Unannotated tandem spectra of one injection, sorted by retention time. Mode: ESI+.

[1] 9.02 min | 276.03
m/z 258.978|100, 240.931|85, 213.136|82, 258.198|78, 204.928|45, 230.787|40, 223.093|32, 257.132|24, 240.303|23, 215.213|20, 139.926|19, 174.166|18, 147.966|16, 243.282|15, 230.191|14, 180.092|13, 245.903|13, 170.904|11, 247.009|11, 263.918|11, 157.037|10, 188.243|9, 214.114|9, 169.813|9, 131.158|8, 202.879|7, 253.249|6, 211.873|6, 241.963|6, 181.193|5, 197.197|4, 174.876|4, 183.953|4, 196.205|4.

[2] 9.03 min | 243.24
m/z 198.152|100, 225.100|42, 124.877|11, 201.993|11, 169.010|8, 226.198|8, 207.083|7, 197.076|6, 142.985|6, 150.943|5, 216.230|5, 222.089|5, 187.110|5, 182.896|4, 162.060|4.

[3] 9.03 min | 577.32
m/z 559.172|100, 568.499|84, 389.065|53, 555.473|38, 520.412|36, 530.789|34, 443.977|33, 540.649|26, 492.751|26, 462.277|24, 531.339|23, 519.306|21, 350.069|20, 461.103|18, 517.534|18, 174.068|17, 498.533|16, 455.156|15, 569.109|15, 184.122|15, 558.371|14, 396.313|14, 445.355|13, 343.368|13, 522.891|13, 561.198|13, 329.118|11, 475.119|11, 428.318|10, 436.991|10, 357.281|8.

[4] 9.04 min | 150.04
m/z 105.865|100, 131.864|76, 133.071|33, 128.924|27, 122.015|23, 105.074|19, 72.877|17, 106.998|14, 103.993|12, 118.131|10, 87.913|8, 108.887|7, 71.984|6, 94.067|5, 125.964|4.

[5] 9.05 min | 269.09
m/z 251.132|100, 223.093|34, 232.985|31, 166.887|17, 260.792|16, 247.843|16, 240.994|16, 225.063|14, 199.214|12, 213.138|12, 210.992|12, 154.996|10, 226.899|8, 236.947|8, 135.180|7, 182.997|6, 195.071|6, 177.008|6, 110.075|6, 148.992|6, 215.238|6, 240.093|5, 187.078|5, 139.881|5, 250.124|5, 123.117|5, 107.075|5, 144.116|5, 196.795|4.

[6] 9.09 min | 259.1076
m/z 241.076|100, 213.016|28, 185.029|24, 229.966|12, 216.041|12, 215.048|10, 198.031|8, 169.031|6, 223.195|6, 187.107|5.

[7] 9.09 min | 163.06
m/z 117.027|100, 120.896|93, 121.833|83, 144.970|36, 107.087|22, 142.852|15, 139.946|15, 90.871|14, 135.083|12, 151.899|9, 141.911|8, 119.968|8, 151.076|7, 98.955|7, 72.928|5, 55.005|5.

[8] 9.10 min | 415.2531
m/z 132.907|100, 177.015|73, 327.082|62, 371.200|50, 221.021|38, 309.110|36, 265.086|23, 396.950|13, 283.146|9, 239.012|8, 353.192|7, 174.884|6.

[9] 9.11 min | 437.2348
m/z 391.047|100, 391.980|46, 419.216|16, 393.244|10.

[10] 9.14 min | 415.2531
m/z 132.923|100, 372.151|61, 328.136|58, 177.027|53, 134.104|40, 371.197|34, 178.002|30, 398.239|26, 222.158|23, 221.039|23, 327.247|21, 266.068|18, 308.966|16, 310.072|15, 265.200|15, 353.003|14, 175.068|10, 381.030|7, 380.085|6, 283.815|6, 239.100|6, 283.113|6, 354.281|5, 218.903|5, 398.987|5, 301.924|4, 151.146|4, 130.947|4.

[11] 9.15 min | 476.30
m/z 415.210|100, 458.147|65, 263.083|12, 422.846|11, 467.935|9, 432.431|8, 459.155|8, 466.557|8, 457.060|8, 429.924|7, 435.271|5, 390.257|4, 441.085|4, 454.988|4, 440.292|4, 173.130|4.

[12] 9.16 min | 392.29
m/z 148.926|100, 149.919|41, 166.954|23, 279.923|20, 279.005|14, 374.054|9, 167.903|6, 260.932|4.

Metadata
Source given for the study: sea water
Acquired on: TSQ Vantage (Thermo Scientific)
Setting: coastal bay, surface water
Method: reverse phase LC, TSQ Vantage SRM, ESI
Material: surface seawater
Dataset: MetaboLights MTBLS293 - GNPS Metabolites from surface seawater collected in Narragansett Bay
